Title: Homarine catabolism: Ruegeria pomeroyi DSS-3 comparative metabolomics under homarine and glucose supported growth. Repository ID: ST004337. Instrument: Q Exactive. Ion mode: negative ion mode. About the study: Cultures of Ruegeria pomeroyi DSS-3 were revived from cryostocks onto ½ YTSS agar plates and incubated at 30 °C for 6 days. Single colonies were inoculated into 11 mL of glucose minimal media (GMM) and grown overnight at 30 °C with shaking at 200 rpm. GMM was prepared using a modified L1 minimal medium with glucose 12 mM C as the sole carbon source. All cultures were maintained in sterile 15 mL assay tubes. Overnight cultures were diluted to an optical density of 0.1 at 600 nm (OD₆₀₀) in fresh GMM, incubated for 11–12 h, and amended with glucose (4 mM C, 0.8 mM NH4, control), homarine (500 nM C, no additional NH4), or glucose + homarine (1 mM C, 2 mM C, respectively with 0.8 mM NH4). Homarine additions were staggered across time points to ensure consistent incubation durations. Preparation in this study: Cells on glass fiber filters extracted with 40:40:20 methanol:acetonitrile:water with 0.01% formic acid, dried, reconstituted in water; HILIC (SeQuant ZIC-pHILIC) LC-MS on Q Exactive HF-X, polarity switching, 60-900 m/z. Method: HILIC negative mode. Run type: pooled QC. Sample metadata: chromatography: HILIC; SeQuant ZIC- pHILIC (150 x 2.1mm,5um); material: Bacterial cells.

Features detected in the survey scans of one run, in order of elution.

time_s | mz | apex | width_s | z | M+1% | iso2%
1370 | 61.017 | 1.0e5 | 3 | - | - | -
1370 | 95.024 | 1.9e5 | 5 | - | - | -
1371 | 98.023 | 2.2e5 | 3 | - | - | -
1371 | 105.045 | 2.1e5 | 84 | - | - | -
1371 | 123.055 | 1.7e5 | 56 | - | - | -
1371 | 118.040 | 1.4e5 | 93 | - | - | -
1371 | 97.039 | 1.4e5 | 60 | - | - | -
1373 | 61.017 | 1.5e5 | 2 | - | - | -
1373 | 122.035 | 3.1e5 | 2 | - | - | -
1375 | 87.044 | 7.9e4 | 131 | - | - | -
1375 | 61.017 | 1.6e5 | 2 | - | - | -
1375 | 122.035 | 3.4e5 | 2 | - | - | -
1376 | 98.023 | 2.6e5 | 4 | 1 | 7 | -
1376 | 100.039 | 8.7e4 | 30 | - | - | -
1377 | 107.024 | 2.6e5 | 9 | - | - | -
1378 | 86.023 | 3.0e5 | 4 | - | - | -
1378 | 120.055 | 2.3e5 | 26 | - | - | -
1378 | 100.984 | 1.1e5 | 85 | - | - | -
1378 | 98.023 | 3.0e5 | 2 | - | - | -
1378 | 121.051 | 2.0e5 | 7 | - | - | -
1378 | 97.039 | 1.8e5 | 11 | - | - | -
1378 | 90.008 | 1.2e5 | 18 | - | - | -
1378 | 126.030 | 6.2e4 | 4 | - | - | -
1378 | 146.071 | 6.0e4 | 18 | - | - | -
1380 | 123.055 | 2.0e5 | 17 | - | - | -
1381 | 107.024 | 2.1e5 | 1 | - | - | -
1381 | 61.017 | 1.1e5 | 2 | - | - | -
1381 | 98.023 | 2.7e5 | 2 | - | - | -
1382 | 105.045 | 2.4e5 | 7 | - | - | -
1382 | 96.008 | 1.2e5 | 15 | - | - | -
1383 | 134.035 | 2.9e5 | 22 | - | - | -
1383 | 107.024 | 2.6e5 | 3 | - | - | -
1383 | 98.023 | 3.0e5 | 4 | - | - | -
1383 | 105.044 | 2.2e5 | 2 | - | - | -
1383 | 61.017 | 6.7e4 | 1 | - | - | -
1384 | 162.959 | 8.1e4 | 116 | - | - | -
1385 | 88.039 | 5.9e4 | 22 | - | - | -
1385 | 107.024 | 2.4e5 | 2 | - | - | -
1386 | 61.017 | 5.9e4 | 4 | - | - | -
1387 | 98.023 | 3.8e5 | 4 | - | - | -
1387 | 107.024 | 2.7e5 | 2 | - | - | -
1387 | 124.050 | 2.0e5 | 24 | - | - | -
1388 | 93.033 | 9.6e4 | 129 | - | - | -
1389 | 143.914 | 1.3e5 | 167 | - | - | -
1389 | 65.013 | 3.9e5 | 21 | - | - | -
1389 | 107.024 | 3.5e5 | 3 | - | - | -
1390 | 112.984 | 2.2e5 | 121 | - | - | -
1390 | 156.942 | 1.7e5 | 99 | - | - | -
1390 | 61.016 | 1.0e5 | 3 | - | - | -
1391 | 107.024 | 3.9e5 | 2 | - | - | -
1391 | 99.019 | 2.9e5 | 6 | - | - | -
1391 | 105.045 | 2.8e5 | 8 | - | - | -
1391 | 97.039 | 2.4e5 | 7 | - | - | -
1391 | 121.051 | 2.3e5 | 10 | - | - | -
1391 | 61.017 | 1.7e5 | 3 | - | - | -
1391 | 104.024 | 6.2e4 | 12 | - | - | -
1392 | 76.987 | 9.4e4 | 11 | - | - | -
1392 | 61.017 | 9.6e4 | 2 | - | - | -
1393 | 128.034 | 1.2e5 | 106 | - | - | -
1393 | 109.076 | 1.0e5 | 152 | - | - | -
1393 | 107.024 | 4.1e5 | 2 | - | - | -
1393 | 123.055 | 2.7e5 | 8 | - | - | -
1393 | 84.027 | 6.0e4 | 6 | - | - | -
1394 | 82.040 | 1.9e5 | 59 | - | - | -
1395 | 61.016 | 1.1e5 | 1 | - | - | -
1396 | 74.992 | 6.2e4 | 13 | - | - | -
1396 | 80.964 | 2.7e5 | 34 | - | - | -
1396 | 222.914 | 9.9e4 | 44 | - | - | -
1397 | 61.017 | 1.3e5 | 2 | - | - | -
1398 | 123.055 | 2.4e5 | 2 | - | - | -
1398 | 61.017 | 9.5e4 | 5 | - | - | -
1399 | 81.044 | 3.9e5 | 33 | - | - | -
1399 | 121.039 | 2.9e5 | 18 | - | - | -
1400 | 214.081 | 7.1e4 | 3 | - | - | -
1400 | 120.055 | 2.9e5 | 19 | - | - | -
1401 | 121.028 | 7.0e4 | 20 | - | - | -
1401 | 115.014 | 7.8e4 | 13 | - | - | -
1402 | 97.039 | 2.9e5 | 10 | - | - | -
1402 | 61.001 | 1.1e5 | 6 | - | - | -
1402 | 135.019 | 8.8e4 | 13 | - | - | -
1402 | 81.044 | 3.9e5 | 1 | - | - | -
1402 | 61.017 | 1.0e5 | 1 | - | - | -
1402 | 89.013 | 9.9e4 | 13 | - | - | -
1402 | 96.008 | 2.3e5 | 15 | - | - | -
1402 | 74.023 | 3.2e5 | 17 | - | - | -
1403 | 172.969 | 6.5e4 | 67 | - | - | -
1403 | 80.964 | 3.0e5 | 7 | - | - | -
1404 | 61.017 | 2.1e5 | 3 | - | - | -
1405 | 121.039 | 3.6e5 | 5 | - | - | -
1405 | 75.007 | 3.1e5 | 26 | - | - | -
1405 | 93.033 | 1.2e5 | 16 | - | - | -
1406 | 119.024 | 2.5e5 | 17 | - | - | -
1406 | 114.018 | 1.8e5 | 19 | - | - | -
1407 | 96.008 | 3.0e5 | 5 | - | - | -
1408 | 135.030 | 9.4e4 | 16 | - | - | -
1408 | 105.045 | 3.9e5 | 19 | - | - | -
1408 | 132.019 | 6.8e4 | 10 | - | - | -
1408 | 165.077 | 7.4e4 | 97 | - | - | -
1408 | 61.016 | 9.0e4 | 2 | - | - | -
1409 | 61.017 | 8.6e4 | 2 | - | - | -
1409 | 113.034 | 3.4e5 | 17 | - | - | -
1409 | 107.043 | 1.9e5 | 36 | - | - | -
1409 | 112.003 | 8.8e4 | 10 | - | - | -
1409 | 186.078 | 8.5e4 | 80 | - | - | -
1410 | 89.013 | 1.1e5 | 11 | - | - | -
1410 | 137.054 | 7.0e4 | 20 | - | - | -
1410 | 61.017 | 1.7e5 | 1 | - | - | -
1410 | 137.046 | 1.2e5 | 15 | - | - | -
1411 | 95.979 | 1.3e5 | 188 | - | - | -
1411 | 97.039 | 4.0e5 | 2 | - | - | -
1411 | 75.007 | 3.5e5 | 5 | - | - | -
1411 | 82.040 | 2.8e5 | 19 | - | - | -
1412 | 74.992 | 6.3e4 | 14 | - | - | -
1413 | 96.976 | 8.2e4 | 40 | - | - | -
1413 | 61.115 | 6.5e4 | 2 | - | - | -
1413 | 114.018 | 2.9e5 | 11 | - | - | -
1414 | 105.045 | 4.0e5 | 4 | 1 | 9 | -
1414 | 139.050 | 2.4e5 | 16 | - | - | -
1414 | 72.992 | 2.1e5 | 9 | - | - | -
1414 | 133.040 | 1.8e5 | 17 | - | - | -
1414 | 61.017 | 2.5e5 | 1 | - | - | -
1414 | 202.073 | 1.3e5 | 102 | - | - | -
1414 | 172.062 | 8.7e4 | 50 | - | - | -
1414 | 228.088 | 6.6e4 | 21 | - | - | -
1415 | 76.987 | 2.8e5 | 10 | - | - | -
1415 | 90.008 | 2.3e5 | 22 | - | - | -
1416 | 61.002 | 6.6e4 | 3 | - | - | -
1416 | 97.039 | 4.1e5 | 3 | - | - | -
1416 | 80.964 | 3.8e5 | 13 | - | - | -
1417 | 76.987 | 3.0e5 | 2 | - | - | -
1417 | 108.038 | 7.1e4 | 20 | - | - | -
1417 | 214.081 | 6.0e4 | 5 | - | - | -
1417 | 75.007 | 3.6e5 | 5 | - | - | -
1417 | 61.018 | 9.1e4 | 1 | - | - | -
1418 | 141.029 | 1.7e5 | 18 | - | - | -
1418 | 171.067 | 1.6e5 | 90 | - | - | -
1418 | 61.017 | 1.3e5 | 2 | - | - | -
1418 | 124.050 | 4.0e5 | 29 | - | - | -
1418 | 119.024 | 3.8e5 | 13 | - | - | -
1418 | 69.008 | 3.6e5 | 12 | - | - | -
1418 | 73.016 | 3.6e5 | 13 | - | - | -
1418 | 114.018 | 3.0e5 | 3 | - | - | -
1418 | 138.030 | 2.6e5 | 19 | - | - | -
1418 | 67.029 | 1.6e5 | 18 | - | - | -
1418 | 137.046 | 1.4e5 | 7 | - | - | -
1418 | 102.018 | 1.1e5 | 10 | - | - | -
1418 | 146.071 | 8.8e4 | 46 | - | - | -
1418 | 144.056 | 1.2e5 | 106 | - | - | -
1419 | 75.007 | 3.7e5 | 1 | - | - | -
1419 | 123.030 | 7.9e4 | 13 | - | - | -
1420 | 72.992 | 2.4e5 | 8 | - | - | -
1420 | 121.028 | 7.0e4 | 10 | - | - | -
1421 | 61.017 | 2.2e5 | 1 | - | - | -
1421 | 120.055 | 3.7e5 | 20 | - | - | -
1421 | 90.008 | 2.8e5 | 8 | - | - | -
1421 | 110.043 | 1.8e5 | 25 | - | - | -
1421 | 190.073 | 9.1e4 | 58 | - | - | -
1421 | 164.082 | 6.0e4 | 14 | - | - | -
1421 | 61.017 | 2.1e5 | 4 | - | - | -
1423 | 75.007 | 3.8e5 | 3 | - | - | -
1423 | 100.003 | 2.0e5 | 18 | - | - | -
1425 | 120.055 | 3.5e5 | 4 | - | - | -
1425 | 94.029 | 2.9e5 | 23 | - | - | -
1425 | 94.003 | 2.2e5 | 21 | - | - | -
1425 | 147.067 | 1.8e5 | 105 | - | - | -
1425 | 112.003 | 1.5e5 | 16 | - | - | -
1425 | 117.019 | 9.0e4 | 3 | - | - | -
1425 | 137.046 | 1.3e5 | 7 | - | - | -
1425 | 84.008 | 2.3e5 | 20 | - | - | -
1425 | 61.017 | 1.8e5 | 2 | - | - | -
1426 | 101.059 | 1.2e5 | 68 | - | - | -
1426 | 173.082 | 7.0e4 | 52 | - | - | -
1426 | 112.984 | 2.5e5 | 30 | - | - | -
1427 | 61.001 | 9.0e4 | 4 | - | - | -
1427 | 121.028 | 6.6e4 | 8 | - | - | -
1428 | 214.080 | 6.1e4 | 5 | - | - | -
1428 | 123.019 | 3.4e5 | 24 | - | - | -
1429 | 123.030 | 8.6e4 | 7 | - | - | -
1429 | 94.003 | 2.0e5 | 1 | - | - | -
1429 | 137.046 | 1.6e5 | 10 | - | - | -
1429 | 174.066 | 9.3e4 | 68 | - | - | -
1429 | 82.040 | 3.2e5 | 4 | - | - | -
1429 | 100.003 | 3.0e5 | 7 | - | - | -
1430 | 94.029 | 3.4e5 | 11 | - | - | -
1430 | 131.035 | 3.3e5 | 110 | - | - | -
1430 | 90.008 | 3.0e5 | 7 | - | - | -
1430 | 138.066 | 2.5e5 | 72 | - | - | -
1430 | 87.007 | 2.2e5 | 25 | - | - | -
1430 | 112.039 | 1.9e5 | 20 | - | - | -
1430 | 157.051 | 1.9e5 | 91 | - | - | -
1430 | 134.071 | 1.1e5 | 84 | - | - | -
1430 | 123.038 | 1.0e5 | 18 | - | - | -
1430 | 160.062 | 8.8e4 | 28 | - | - | -
1430 | 147.055 | 8.0e4 | 7 | - | - | -
1431 | 159.067 | 2.0e5 | 98 | - | - | -
1431 | 61.017 | 1.9e5 | 2 | - | - | -
1431 | 61.115 | 6.8e4 | 1 | - | - | -
1431 | 82.040 | 2.9e5 | 2 | - | - | -
1432 | 107.043 | 2.1e5 | 26 | - | - | -
1433 | 133.059 | 7.6e4 | 45 | - | - | -
1433 | 109.003 | 1.1e5 | 20 | - | - | -
1434 | 138.030 | 3.8e5 | 13 | - | - | -
1434 | 121.051 | 3.3e5 | 72 | 1 | 10 | -
1434 | 128.034 | 2.6e5 | 31 | - | - | -
1434 | 116.034 | 1.4e5 | 22 | - | - | -
1434 | 124.014 | 1.1e5 | 13 | - | - | -
1434 | 120.055 | 3.5e5 | 10 | - | - | -
1434 | 177.077 | 1.6e5 | 102 | - | - | -
1434 | 201.077 | 1.1e5 | 63 | - | - | -
1434 | 61.001 | 1.2e5 | 1 | - | - | -
1434 | 216.088 | 8.4e4 | 47 | - | - | -
1435 | 124.014 | 8.5e4 | 2 | - | - | -
1435 | 90.008 | 2.5e5 | 2 | - | - | -
1436 | 121.028 | 7.3e4 | 4 | - | - | -
1436 | 78.958 | 7.1e4 | 67 | - | - | -
1436 | 94.040 | 7.7e4 | 23 | - | - | -
1436 | 74.992 | 6.2e4 | 24 | - | - | -
1437 | 90.008 | 3.1e5 | 5 | - | - | -
1438 | 84.008 | 3.1e5 | 9 | - | - | -
1438 | 112.003 | 1.9e5 | 10 | - | - | -
1438 | 111.055 | 3.5e5 | 49 | - | - | -
1438 | 133.051 | 2.6e5 | 106 | - | - | -
1438 | 61.017 | 1.5e5 | 4 | - | - | -
1438 | 214.081 | 7.5e4 | 3 | - | - | -
1438 | 95.060 | 6.3e4 | 17 | - | - | -
1438 | 198.078 | 5.9e4 | 2 | - | - | -
1439 | 142.040 | 6.7e4 | 44 | - | - | -
1439 | 106.016 | 5.9e4 | 11 | - | - | -
1440 | 82.040 | 3.2e5 | 7 | - | - | -
1440 | 61.017 | 3.1e5 | 3 | - | - | -
1440 | 72.008 | 2.5e5 | 24 | - | - | -
1440 | 168.077 | 8.1e4 | 73 | - | - | -
1441 | 112.039 | 2.0e5 | 12 | - | - | -
1441 | 106.016 | 6.1e4 | 2 | - | - | -
1441 | 127.050 | 3.5e5 | 29 | - | - | -
1441 | 84.008 | 3.1e5 | 3 | - | - | -
1441 | 116.024 | 2.0e5 | 37 | - | - | -
1441 | 172.051 | 7.4e4 | 34 | - | - | -
1441 | 120.019 | 3.0e5 | 29 | - | - | -
1441 | 135.030 | 2.5e5 | 24 | - | - | -
1441 | 199.062 | 6.5e4 | 31 | - | - | -
1441 | 61.017 | 1.2e5 | 1 | - | - | -
1441 | 200.057 | 6.6e4 | 26 | - | - | -
1442 | 189.077 | 2.3e5 | 99 | - | - | -
1444 | 61.001 | 7.5e4 | 3 | - | - | -
1444 | 120.971 | 8.5e4 | 38 | - | - | -
1444 | 61.017 | 7.3e4 | 2 | - | - | -
1444 | 214.081 | 6.2e4 | 4 | - | - | -
1444 | 61.017 | 2.4e5 | 2 | - | - | -
1444 | 112.039 | 1.6e5 | 2 | - | - | -
1444 | 159.030 | 1.0e5 | 74 | - | - | -
1445 | 108.055 | 1.4e5 | 85 | - | - | -
1445 | 94.040 | 9.9e4 | 15 | - | - | -
1445 | 219.088 | 9.4e4 | 8 | - | - | -
1445 | 176.082 | 6.5e4 | 2 | - | - | -
1446 | 162.066 | 2.9e5 | 100 | 1 | 11 | -
1446 | 121.028 | 8.5e4 | 2 | - | - | -
1446 | 150.066 | 4.0e5 | 101 | - | - | -
1446 | 90.008 | 3.2e5 | 6 | - | - | -
1446 | 133.040 | 2.7e5 | 35 | - | - | -
1446 | 106.016 | 7.3e4 | 5 | - | - | -
1446 | 108.044 | 7.7e4 | 30 | - | - | -
1446 | 80.013 | 7.1e4 | 7 | - | - | -
1446 | 147.019 | 6.7e4 | 9 | - | - | -
1446 | 90.018 | 6.6e4 | 15 | - | - | -
1447 | 122.043 | 6.6e4 | 74 | - | - | -
1448 | 126.030 | 3.1e5 | 38 | - | - | -
1448 | 107.043 | 2.2e5 | 61 | - | - | -
1448 | 79.029 | 1.7e5 | 66 | - | - | -
1448 | 123.030 | 1.2e5 | 28 | - | - | -
1448 | 87.007 | 2.9e5 | 16 | - | - | -
1448 | 112.003 | 2.5e5 | 10 | - | - | -
1448 | 61.017 | 2.2e5 | 2 | - | - | -
1448 | 198.051 | 8.1e4 | 20 | - | - | -
1449 | 112.039 | 2.8e5 | 17 | - | - | -
1449 | 101.023 | 2.3e5 | 65 | - | - | -
1449 | 94.029 | 3.8e5 | 2 | - | - | -
1449 | 61.002 | 6.7e4 | 2 | - | - | -
1449 | 61.017 | 2.3e5 | 2 | - | - | -
1449 | 61.115 | 6.2e4 | 5 | - | - | -
1450 | 93.033 | 2.1e5 | 37 | - | - | -
1450 | 163.050 | 8.5e4 | 72 | - | - | -
1450 | 207.088 | 8.0e4 | 36 | - | - | -
1450 | 106.016 | 8.0e4 | 2 | - | - | -
1451 | 121.028 | 7.3e4 | 4 | - | - | -
1451 | 84.027 | 2.0e5 | 38 | - | - | -
1451 | 80.013 | 8.0e4 | 20 | - | - | -
1451 | 61.017 | 1.9e5 | 3 | - | - | -
1452 | 124.039 | 9.9e4 | 59 | - | - | -
1452 | 146.035 | 3.3e5 | 83 | - | - | -
1452 | 112.003 | 2.8e5 | 4 | - | - | -
1452 | 137.046 | 2.1e5 | 62 | - | - | -
1452 | 108.027 | 1.1e5 | 58 | - | - | -
1452 | 189.041 | 1.1e5 | 64 | - | - | -
1452 | 153.066 | 7.8e4 | 37 | - | - | -
1452 | 158.035 | 1.0e5 | 78 | - | - | -
1452 | 169.061 | 7.9e4 | 54 | - | - | -
1452 | 117.029 | 6.4e4 | 4 | - | - | -
1452 | 77.013 | 6.1e4 | 16 | - | - | -
1453 | 220.083 | 6.7e4 | 28 | - | - | -
1453 | 137.054 | 1.2e5 | 57 | - | - | -
1453 | 217.072 | 1.0e5 | 4 | - | - | -
1453 | 91.021 | 9.8e4 | 44 | - | - | -
1453 | 121.028 | 9.1e4 | 3 | - | - | -
1453 | 135.066 | 7.3e4 | 21 | - | - | -
1453 | 100.039 | 3.1e5 | 35 | - | - | -
1453 | 61.996 | 2.7e5 | 92 | - | - | -
1453 | 61.001 | 1.4e5 | 7 | - | - | -
1453 | 90.018 | 9.9e4 | 8 | - | - | -
1453 | 106.016 | 6.0e4 | 2 | - | - | -
1454 | 111.055 | 3.6e5 | 35 | 1 | 11 | -
1454 | 73.028 | 1.3e5 | 81 | - | - | -
1454 | 131.045 | 7.1e4 | 7 | - | - | -
1454 | 117.029 | 6.2e4 | 1 | - | - | -
1454 | 180.077 | 1.1e5 | 54 | - | - | -
1454 | 230.068 | 6.1e4 | 14 | - | - | -
1454 | 188.046 | 7.4e4 | 12 | - | - | -
1455 | 115.075 | 1.6e5 | 95 | - | - | -
1455 | 121.028 | 8.1e4 | 2 | - | - | -
1455 | 109.014 | 7.7e4 | 51 | - | - | -
1456 | 110.043 | 2.6e5 | 34 | - | - | -
1456 | 106.016 | 7.5e4 | 3 | - | - | -
1456 | 61.017 | 3.5e5 | 2 | - | - | -
1457 | 97.003 | 2.6e5 | 35 | - | - | -
1457 | 112.003 | 3.3e5 | 14 | - | - | -
1457 | 127.014 | 2.1e5 | 23 | - | - | -
1457 | 112.022 | 7.6e4 | 46 | - | - | -
1457 | 106.016 | 7.4e4 | 3 | - | - | -
1457 | 82.040 | 3.5e5 | 35 | - | - | -
1457 | 130.040 | 3.4e5 | 100 | 1 | 18 | -
1457 | 149.046 | 3.4e5 | 91 | 1 | 15 | -
1457 | 90.008 | 3.2e5 | 11 | - | - | -
1457 | 67.029 | 3.0e5 | 74 | - | - | -
1457 | 182.056 | 2.2e5 | 66 | - | - | -
1457 | 205.072 | 1.8e5 | 76 | - | - | -
1457 | 151.061 | 1.4e5 | 70 | - | - | -
1457 | 132.019 | 1.4e5 | 71 | - | - | -
1457 | 96.055 | 1.3e5 | 74 | - | - | -
1457 | 90.018 | 8.1e4 | 2 | - | - | -
1457 | 117.029 | 7.5e4 | 10 | - | - | -
1457 | 115.002 | 6.5e4 | 10 | - | - | -
1458 | 149.054 | 1.1e5 | 76 | - | - | -
1458 | 176.057 | 7.7e4 | 37 | - | - | -
1458 | 92.013 | 9.0e4 | 22 | - | - | -
1458 | 160.051 | 2.9e5 | 91 | - | - | -
1458 | 116.024 | 2.5e5 | 55 | - | - | -
1458 | 112.050 | 1.1e5 | 70 | - | - | -
1458 | 179.045 | 6.1e4 | 43 | - | - | -
1458 | 135.038 | 8.8e4 | 33 | - | - | -
1460 | 100.039 | 3.6e5 | 29 | - | - | -
1460 | 161.046 | 3.4e5 | 86 | - | - | -
1460 | 124.014 | 1.5e5 | 43 | - | - | -
1460 | 135.038 | 1.1e5 | 2 | - | - | -
1460 | 117.020 | 1.1e5 | 4 | - | - | -
1460 | 106.016 | 9.2e4 | 3 | - | - | -
1460 | 90.018 | 8.4e4 | 4 | - | - | -
1460 | 121.028 | 7.5e4 | 3 | - | - | -
1461 | 120.055 | 3.7e5 | 38 | - | - | -
1461 | 87.019 | 2.2e5 | 47 | - | - | -
1461 | 135.055 | 2.0e5 | 94 | - | - | -
1461 | 147.030 | 1.5e5 | 69 | - | - | -
1461 | 61.017 | 2.3e5 | 2 | - | - | -
1461 | 128.045 | 9.6e4 | 60 | - | - | -
1461 | 187.062 | 2.1e5 | 93 | - | - | -
1461 | 61.017 | 9.7e4 | 2 | - | - | -
1463 | 90.018 | 8.9e4 | 5 | - | - | -
1464 | 121.028 | 6.4e4 | 3 | - | - | -
1464 | 61.017 | 1.2e5 | 2 | - | - | -
1464 | 142.013 | 6.2e4 | 24 | - | - | -
1464 | 117.029 | 6.0e4 | 3 | - | - | -
1465 | 61.016 | 1.6e5 | 2 | - | - | -
1465 | 74.992 | 6.6e4 | 29 | - | - | -
1466 | 93.027 | 7.6e4 | 71 | - | - | -
1466 | 203.057 | 1.3e5 | 73 | - | - | -
1466 | 106.016 | 6.8e4 | 3 | - | - | -
1467 | 206.056 | 7.3e4 | 42 | - | - | -
1467 | 112.003 | 2.7e5 | 1 | - | - | -
1467 | 72.008 | 3.6e5 | 3 | - | - | -
1467 | 116.034 | 2.1e5 | 36 | - | - | -
1467 | 123.038 | 1.1e5 | 35 | - | - | -
1467 | 121.028 | 7.5e4 | 5 | - | - | -
1468 | 214.081 | 6.1e4 | 7 | - | - | -
1468 | 106.016 | 7.3e4 | 4 | - | - | -
1468 | 171.040 | 9.7e4 | 41 | - | - | -
1468 | 66.017 | 7.6e4 | 40 | - | - | -
1469 | 112.003 | 2.8e5 | 3 | - | - | -
1469 | 61.017 | 1.8e5 | 2 | - | - | -
1471 | 61.016 | 1.0e5 | 2 | - | - | -
1472 | 112.003 | 3.0e5 | 4 | - | - | -
1472 | 135.030 | 2.3e5 | 51 | - | - | -
1472 | 61.017 | 1.8e5 | 2 | - | - | -
1472 | 123.030 | 9.9e4 | 7 | - | - | -
1472 | 121.028 | 7.2e4 | 5 | - | - | -
1472 | 61.017 | 2.8e5 | 3 | - | - | -
1472 | 124.003 | 6.8e4 | 9 | - | - | -
1472 | 142.025 | 9.7e4 | 51 | - | - | -
1472 | 117.029 | 7.5e4 | 5 | - | - | -
1472 | 87.027 | 6.6e4 | 33 | - | - | -
1473 | 90.018 | 1.0e5 | 2 | - | - | -
1473 | 120.019 | 3.7e5 | 23 | - | - | -
